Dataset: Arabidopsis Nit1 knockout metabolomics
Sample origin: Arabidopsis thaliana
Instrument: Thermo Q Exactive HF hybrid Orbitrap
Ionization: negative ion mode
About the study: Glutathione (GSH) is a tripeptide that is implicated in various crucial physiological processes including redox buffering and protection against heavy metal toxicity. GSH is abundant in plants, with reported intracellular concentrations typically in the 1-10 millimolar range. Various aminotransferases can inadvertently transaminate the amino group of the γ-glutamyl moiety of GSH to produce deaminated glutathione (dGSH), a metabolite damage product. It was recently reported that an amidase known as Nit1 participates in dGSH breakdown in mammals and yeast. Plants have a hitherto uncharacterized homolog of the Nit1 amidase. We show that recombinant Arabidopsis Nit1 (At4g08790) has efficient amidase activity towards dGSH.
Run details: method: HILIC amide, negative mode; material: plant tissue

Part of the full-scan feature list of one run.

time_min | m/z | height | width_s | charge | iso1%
8.62 | 129.232 | 8.1e5 | 2 | - | -
8.62 | 154.998 | 7.4e5 | 5 | - | -
8.62 | 96.008 | 6.5e5 | 2 | - | -
8.62 | 71.024 | 5.4e5 | 3 | - | -
8.62 | 194.041 | 3.7e5 | 2 | - | -
8.62 | 186.051 | 1.6e6 | 2 | - | -
8.62 | 143.045 | 4.0e5 | 3 | - | -
8.63 | 473.163 | 5.0e6 | 3 | - | -
8.63 | 108.011 | 1.3e6 | 3 | - | -
8.63 | 163.060 | 1.3e6 | 8 | - | -
8.63 | 194.012 | 1.0e6 | 2 | - | -
8.63 | 120.011 | 4.1e5 | 4 | - | -
8.64 | 275.041 | 3.4e6 | 14 | - | -
8.64 | 150.022 | 1.7e6 | 3 | - | -
8.64 | 175.024 | 1.4e6 | 11 | - | -
8.64 | 300.082 | 1.3e6 | 2 | - | -
8.64 | 277.104 | 1.1e6 | 2 | - | -
8.64 | 266.071 | 9.7e5 | 4 | - | -
8.64 | 174.040 | 7.5e5 | 7 | - | -
8.64 | 313.116 | 6.7e5 | 2 | - | -
8.64 | 306.077 | 5.8e5 | 2 | - | -
8.64 | 387.115 | 5.7e5 | 2 | - | -
8.64 | 148.032 | 5.6e5 | 7 | - | -
8.64 | 507.157 | 4.3e5 | 6 | - | -
8.64 | 292.068 | 2.9e6 | 3 | - | -
8.64 | 301.020 | 1.9e6 | 5 | - | -
8.64 | 283.050 | 1.5e6 | 11 | - | -
8.64 | 194.049 | 8.1e5 | 5 | - | -
8.64 | 336.094 | 7.7e5 | 3 | - | -
8.64 | 161.056 | 7.2e5 | 2 | - | -
8.64 | 274.057 | 5.4e5 | 7 | - | -
8.64 | 276.036 | 5.1e5 | 11 | - | -
8.64 | 228.051 | 4.8e5 | 2 | - | -
8.64 | 369.068 | 4.6e5 | 3 | - | -
8.64 | 416.142 | 4.5e5 | 2 | - | -
8.64 | 238.075 | 4.4e5 | 2 | - | -
8.66 | 147.042 | 4.4e6 | 3 | 1 | 7
8.66 | 129.018 | 3.2e6 | 11 | - | -
8.66 | 87.007 | 2.2e6 | 13 | - | -
8.66 | 145.560 | 1.3e6 | 3 | - | -
8.66 | 215.032 | 1.3e6 | 4 | - | -
8.66 | 146.532 | 1.3e6 | 3 | - | -
8.66 | 208.054 | 1.2e6 | 14 | - | -
8.66 | 105.018 | 1.2e6 | 7 | - | -
8.66 | 148.057 | 1.0e6 | 3 | - | -
8.66 | 161.008 | 8.6e5 | 7 | - | -
8.66 | 151.076 | 8.0e5 | 3 | - | -
8.66 | 598.095 | 7.7e5 | 2 | - | -
8.66 | 105.074 | 7.5e5 | 3 | - | -
8.66 | 85.028 | 6.7e5 | 5 | - | -
8.66 | 143.912 | 1.2e6 | 3 | - | -
8.66 | 148.224 | 1.2e6 | 3 | - | -
8.66 | 325.114 | 8.4e5 | 6 | - | -
8.66 | 383.115 | 5.2e5 | 3 | - | -
8.66 | 337.063 | 4.9e5 | 3 | - | -
8.67 | 315.081 | 4.0e6 | 4 | 1 | 15
8.67 | 173.056 | 3.7e6 | 3 | - | -
8.67 | 331.055 | 1.0e6 | 4 | - | -
8.67 | 155.045 | 5.0e5 | 3 | - | -
8.67 | 293.099 | 4.8e5 | 2 | - | -
8.69 | 158.045 | 1.4e6 | 5 | - | -
8.69 | 316.067 | 1.1e6 | 2 | - | -
8.69 | 99.008 | 8.2e5 | 4 | - | -
8.69 | 96.044 | 8.0e5 | 6 | - | -
8.69 | 114.055 | 7.5e5 | 2 | - | -
8.69 | 219.051 | 6.5e5 | 9 | - | -
8.69 | 286.050 | 5.7e5 | 3 | - | -
8.69 | 133.041 | 5.4e5 | 6 | - | -
8.69 | 311.099 | 5.3e5 | 3 | - | -
8.69 | 355.034 | 4.9e5 | 4 | - | -
8.69 | 291.036 | 4.3e5 | 7 | - | -
8.69 | 148.032 | 4.2e5 | 4 | - | -
8.69 | 232.932 | 3.7e5 | 5 | - | -
8.69 | 113.023 | 3.6e5 | 5 | - | -
8.69 | 116.034 | 3.6e5 | 5 | - | -
8.69 | 352.071 | 3.4e5 | 3 | - | -
8.69 | 353.037 | 3.2e5 | 4 | - | -
8.69 | 91.002 | 2.2e6 | 16 | - | -
8.70 | 193.035 | 3.0e6 | 7 | - | -
8.70 | 280.104 | 1.2e6 | 4 | - | -
8.70 | 321.142 | 1.1e6 | 2 | - | -
8.70 | 218.067 | 6.4e5 | 5 | - | -
8.70 | 217.083 | 6.2e5 | 2 | - | -
8.70 | 286.105 | 5.0e5 | 2 | - | -
8.70 | 219.098 | 5.0e5 | 2 | - | -
8.70 | 103.002 | 4.3e5 | 4 | - | -
8.70 | 239.023 | 3.5e5 | 6 | - | -
8.71 | 349.184 | 3.9e6 | 3 | 1 | 16
8.71 | 278.052 | 1.9e6 | 3 | 1 | 13
8.71 | 248.078 | 1.9e6 | 3 | 1 | 9
8.71 | 516.205 | 1.2e6 | 3 | 1 | 19
8.71 | 227.115 | 9.1e5 | 3 | - | -
8.71 | 343.124 | 7.3e5 | 3 | - | -
8.71 | 371.166 | 4.3e5 | 2 | - | -
8.71 | 192.033 | 3.3e5 | 3 | - | -
8.71 | 259.066 | 3.5e5 | 2 | - | -
8.72 | 242.052 | 9.8e5 | 5 | - | -
8.74 | 91.002 | 2.0e6 | 4 | - | -
8.74 | 267.072 | 1.8e6 | 3 | 1 | 8
8.75 | 556.166 | 1.4e6 | 3 | 1 | 18
8.75 | 162.076 | 5.2e5 | 3 | - | -
8.75 | 133.008 | 3.5e5 | 5 | - | -
8.76 | 192.023 | 1.2e6 | 7 | 1 | 21
8.76 | 161.045 | 1.1e6 | 10 | 1 | 4
8.76 | 507.157 | 1.1e6 | 4 | 1 | 20
8.76 | 579.179 | 9.7e5 | 3 | 1 | 21
8.76 | 232.046 | 8.6e5 | 10 | - | -
8.76 | 604.174 | 7.7e5 | 4 | 1 | 23
8.76 | 234.062 | 4.4e5 | 4 | - | -
8.76 | 477.113 | 4.1e5 | 3 | - | -
8.76 | 259.057 | 3.7e5 | 6 | - | -
8.76 | 131.034 | 3.5e5 | 4 | - | -
8.76 | 403.055 | 3.5e5 | 3 | - | -
8.76 | 537.168 | 3.4e5 | 4 | - | -
8.77 | 403.110 | 5.2e5 | 3 | - | -
8.77 | 475.131 | 4.8e5 | 3 | 1 | 28
8.77 | 190.035 | 3.5e5 | 4 | - | -
8.77 | 500.127 | 3.4e5 | 3 | - | -
8.77 | 101.023 | 1.2e6 | 2 | - | -
8.77 | 117.018 | 7.3e5 | 2 | - | -
8.77 | 433.120 | 3.6e5 | 3 | - | -
8.80 | 91.002 | 2.0e6 | 2 | 1 | 3
8.80 | 219.098 | 1.1e6 | 4 | 1 | 9
8.80 | 118.050 | 9.0e5 | 10 | - | -
8.80 | 401.142 | 8.5e5 | 3 | 1 | 14
8.80 | 436.139 | 3.5e5 | 3 | - | -
8.81 | 306.077 | 4.8e6 | 3 | 1 | 9
8.81 | 269.088 | 4.5e6 | 3 | 1 | 10
8.81 | 483.105 | 4.1e6 | 3 | 1 | 22
8.81 | 267.072 | 2.1e6 | 3 | 1 | 12
8.81 | 101.023 | 1.7e6 | 5 | 1 | 5
8.81 | 89.023 | 1.6e6 | 5 | - | -
8.81 | 113.023 | 5.9e5 | 4 | - | -
8.81 | 131.034 | 5.6e5 | 4 | - | -
8.82 | 104.034 | 3.1e6 | 5 | 1 | 5
8.82 | 91.002 | 2.0e6 | 3 | - | -
8.82 | 341.109 | 1.1e6 | 4 | 1 | 21
8.82 | 119.034 | 6.9e5 | 5 | - | -
8.82 | 251.077 | 4.1e5 | 3 | - | -
8.82 | 278.088 | 3.8e5 | 5 | - | -
8.83 | 404.105 | 4.7e6 | 5 | 1 | 14
8.83 | 387.115 | 3.8e6 | 5 | 1 | 18
8.83 | 163.060 | 3.1e6 | 5 | - | -
8.83 | 239.077 | 3.1e6 | 7 | - | -
8.83 | 435.136 | 1.7e6 | 3 | - | -
8.83 | 129.018 | 1.6e6 | 3 | - | -
8.83 | 105.018 | 1.5e6 | 3 | - | -
8.83 | 133.050 | 8.3e5 | 5 | - | -
8.83 | 473.163 | 4.6e5 | 4 | - | -
8.83 | 250.093 | 3.8e5 | 5 | - | -
8.83 | 124.983 | 3.2e6 | 6 | - | -
8.83 | 168.980 | 1.3e6 | 5 | - | -
8.83 | 118.050 | 9.7e5 | 4 | - | -
8.83 | 112.984 | 7.2e5 | 13 | - | -
8.83 | 223.046 | 5.0e5 | 5 | - | -
8.84 | 171.006 | 2.7e6 | 4 | 1 | 2
8.84 | 255.106 | 2.0e6 | 7 | 1 | 6
8.84 | 100.039 | 4.7e5 | 4 | - | -
8.84 | 160.061 | 4.3e5 | 3 | - | -
8.85 | 224.077 | 1.2e6 | 3 | - | -
8.85 | 331.088 | 5.1e5 | 8 | - | -
8.85 | 195.101 | 4.4e5 | 6 | - | -
8.86 | 201.135 | 2.1e6 | 3 | 1 | 10
8.86 | 228.036 | 1.4e6 | 7 | - | -
8.86 | 146.965 | 1.2e6 | 6 | - | -
8.86 | 358.158 | 7.9e5 | 7 | 1 | 11
8.86 | 195.000 | 6.0e5 | 4 | - | -
8.86 | 224.068 | 5.7e5 | 3 | - | -
8.86 | 195.040 | 5.4e5 | 4 | - | -
8.86 | 291.047 | 4.4e5 | 5 | - | -
8.86 | 175.072 | 4.3e5 | 2 | - | -
8.86 | 217.991 | 3.4e5 | 7 | - | -
8.87 | 91.002 | 1.9e6 | 3 | 1 | 4
8.87 | 101.023 | 9.3e5 | 3 | - | -
8.89 | 346.056 | 2.9e6 | 5 | 1 | 10
8.90 | 250.018 | 7.8e5 | 7 | 1 | 4
8.90 | 280.029 | 4.3e5 | 5 | - | -
8.90 | 317.055 | 4.6e6 | 3 | 1 | 9
8.91 | 254.015 | 3.7e5 | 3 | - | -
8.91 | 167.996 | 3.3e5 | 3 | - | -
8.92 | 406.121 | 2.3e6 | 2 | 1 | 14
8.92 | 299.100 | 1.9e6 | 2 | 1 | 11
8.92 | 343.125 | 8.8e5 | 3 | 1 | 14
8.92 | 509.173 | 8.3e5 | 2 | 1 | 24
8.92 | 389.131 | 5.8e5 | 3 | 1 | 21
8.92 | 539.184 | 4.2e5 | 2 | 1 | 16
8.92 | 118.050 | 3.8e5 | 30 | - | -
8.92 | 477.147 | 3.5e5 | 2 | - | -
8.93 | 335.110 | 3.2e5 | 3 | - | -
8.94 | 217.083 | 1.9e6 | 3 | 1 | 9
8.94 | 469.090 | 5.8e5 | 3 | 1 | 21
8.94 | 243.018 | 3.7e6 | 6 | 1 | 6
8.95 | 330.068 | 8.9e5 | 3 | 1 | 11
8.95 | 535.152 | 5.2e5 | 2 | 1 | 23
8.95 | 463.131 | 3.4e5 | 3 | - | -
8.96 | 78.958 | 1.1e6 | 2 | - | -
8.96 | 433.120 | 8.4e5 | 4 | 1 | 14
8.96 | 353.037 | 4.5e5 | 6 | - | -
8.97 | 166.974 | 4.0e6 | 5 | - | -
8.97 | 361.099 | 4.2e5 | 19 | - | -
